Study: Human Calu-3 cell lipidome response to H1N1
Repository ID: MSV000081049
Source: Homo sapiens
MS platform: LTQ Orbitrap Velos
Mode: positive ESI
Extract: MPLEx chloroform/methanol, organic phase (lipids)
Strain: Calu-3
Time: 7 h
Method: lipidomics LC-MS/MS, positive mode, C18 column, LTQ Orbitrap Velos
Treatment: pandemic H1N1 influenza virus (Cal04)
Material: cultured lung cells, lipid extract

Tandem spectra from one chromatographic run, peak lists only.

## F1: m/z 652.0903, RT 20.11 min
635.117 / 100
171.033 / 12
634.143 / 9
596.265 / 5
595.365 / 5
219.156 / 4

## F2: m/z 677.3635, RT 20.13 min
515.318 / 100
659.555 / 17
618.323 / 16
617.381 / 9
516.243 / 7
658.874 / 7
449.039 / 6
592.386 / 4
641.361 / 4
668.780 / 4
557.355 / 4
185.060 / 4
459.197 / 4
621.481 / 4

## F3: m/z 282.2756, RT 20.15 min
264.270 / 100
252.240 / 94
265.293 / 82
247.175 / 27
149.106 / 10
135.121 / 8
227.109 / 7
236.220 / 5
198.114 / 5
137.103 / 4
235.255 / 4
153.056 / 4
114.092 / 4
248.248 / 4

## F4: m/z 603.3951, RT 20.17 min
545.282 / 100
518.339 / 42
585.354 / 27
542.265 / 13
586.446 / 12
540.118 / 11
543.350 / 9
375.220 / 8
559.426 / 7
572.146 / 7
507.254 / 7
385.162 / 7
384.082 / 6
568.385 / 6

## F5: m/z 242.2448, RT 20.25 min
224.170 / 100
225.160 / 37
200.124 / 13
184.178 / 8
165.917 / 7
129.075 / 6
196.157 / 6
126.069 / 6
124.092 / 5
232.113 / 5
209.987 / 4
182.135 / 4
183.147 / 3
136.063 / 3

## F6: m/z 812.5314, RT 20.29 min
725.594 / 100
605.663 / 93
207.889 / 80
627.591 / 79
714.706 / 78
727.301 / 39
812.538 / 37
794.607 / 21
753.731 / 14
795.332 / 9
645.598 / 6
768.549 / 5
653.466 / 5
784.508 / 5

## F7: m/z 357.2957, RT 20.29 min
316.853 / 100
115.037 / 65
267.964 / 37
326.848 / 28
287.003 / 22
227.923 / 13
339.225 / 8
285.007 / 7
286.007 / 5
339.005 / 5
197.074 / 5
184.960 / 4
237.917 / 4
128.895 / 4

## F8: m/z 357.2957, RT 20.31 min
245.093 / 100
339.175 / 74
227.088 / 32
115.003 / 30
133.072 / 29
283.271 / 18
113.125 / 14
265.299 / 13
299.353 / 12
301.088 / 12
329.388 / 11
273.141 / 9
269.198 / 9
322.368 / 8

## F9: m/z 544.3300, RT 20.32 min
485.257 / 100
104.106 / 55
146.980 / 10
544.329 / 8
339.285 / 5

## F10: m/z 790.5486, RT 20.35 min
605.605 / 100
773.673 / 23
772.495 / 19
731.514 / 11
692.507 / 10
705.368 / 9
676.201 / 9
649.576 / 8
641.535 / 5
464.273 / 5
669.710 / 5
351.399 / 4
483.216 / 4
650.447 / 4

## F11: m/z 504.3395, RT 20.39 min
486.332 / 100
445.293 / 56
363.290 / 36
487.372 / 26
446.277 / 10
461.348 / 10
250.236 / 3

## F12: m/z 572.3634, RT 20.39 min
184.071 / 100
104.106 / 41
283.259 / 22
215.125 / 18
124.998 / 5
554.352 / 3

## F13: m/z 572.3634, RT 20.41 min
554.398 / 100
184.010 / 20
283.222 / 18
555.435 / 17
215.021 / 9

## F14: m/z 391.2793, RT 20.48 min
279.073 / 100
148.932 / 59
113.034 / 21
166.931 / 16
261.009 / 16
373.275 / 10

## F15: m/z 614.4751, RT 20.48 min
133.084 / 100
177.110 / 27
117.089 / 10
97.100 / 4
111.115 / 3
131.069 / 3

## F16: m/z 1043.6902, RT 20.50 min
184.071 / 100
104.106 / 49
522.347 / 14
504.336 / 8
124.998 / 5

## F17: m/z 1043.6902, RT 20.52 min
522.406 / 100
625.503 / 30
504.418 / 14
536.443 / 5

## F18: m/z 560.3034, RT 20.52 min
104.106 / 100
501.229 / 19
184.071 / 15
560.297 / 6
504.270 / 6
445.195 / 6
321.206 / 4

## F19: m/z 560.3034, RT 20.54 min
501.241 / 100
543.381 / 22
542.470 / 22
504.286 / 18
502.383 / 8
184.100 / 5

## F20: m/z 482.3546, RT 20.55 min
104.106 / 100
482.353 / 90
184.071 / 12
133.084 / 9
283.171 / 9
341.291 / 8
177.109 / 3

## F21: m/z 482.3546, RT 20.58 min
465.395 / 100
464.317 / 82
104.076 / 29
283.184 / 23
341.283 / 21
339.336 / 7
473.839 / 5
340.352 / 5
463.337 / 3
270.297 / 3

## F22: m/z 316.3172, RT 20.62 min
316.320 / 100
117.035 / 14
298.242 / 12
299.188 / 10
118.092 / 10
270.237 / 7
187.151 / 5
106.112 / 5
256.228 / 4
274.153 / 4
300.306 / 3
260.200 / 3
281.067 / 3
272.118 / 2

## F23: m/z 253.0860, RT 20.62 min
229.920 / 100
168.982 / 92
108.925 / 61
116.966 / 43
95.084 / 32
239.915 / 30
109.100 / 28
195.033 / 25
132.961 / 16
150.953 / 15
235.201 / 15
123.115 / 14
193.000 / 13
126.935 / 11

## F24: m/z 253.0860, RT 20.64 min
235.097 / 100
195.004 / 88
211.040 / 70
193.032 / 27
217.177 / 14
207.223 / 12
177.068 / 12
168.889 / 8
174.996 / 6
209.190 / 5
235.980 / 5
123.132 / 4
151.102 / 4
165.165 / 3

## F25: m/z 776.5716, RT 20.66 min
758.505 / 100
591.595 / 80
759.591 / 69
715.809 / 47
184.094 / 31
732.471 / 23
558.385 / 22
740.185 / 22
548.830 / 22
717.505 / 19
741.691 / 18
648.441 / 18
716.635 / 17
274.034 / 17

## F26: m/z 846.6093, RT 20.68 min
661.732 / 100
828.302 / 20
787.513 / 7
785.405 / 7
759.565 / 6
679.583 / 6
544.363 / 6
782.723 / 6
829.252 / 5
743.146 / 5
475.229 / 5
183.939 / 4
815.988 / 4
564.277 / 4

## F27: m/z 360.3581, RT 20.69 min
360.358 / 100
119.084 / 86
240.265 / 34

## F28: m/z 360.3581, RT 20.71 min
240.175 / 100
119.067 / 33
242.281 / 4

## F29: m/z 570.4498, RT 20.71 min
133.084 / 100
483.239 / 35
177.109 / 31
465.228 / 22
146.980 / 10
117.089 / 9
511.271 / 5
365.299 / 5
371.223 / 5
271.259 / 4
221.135 / 4
111.115 / 4
97.100 / 4
184.070 / 3

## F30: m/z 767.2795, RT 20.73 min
433.113 / 100
767.278 / 83
399.072 / 54
415.103 / 28
417.082 / 5
359.041 / 3
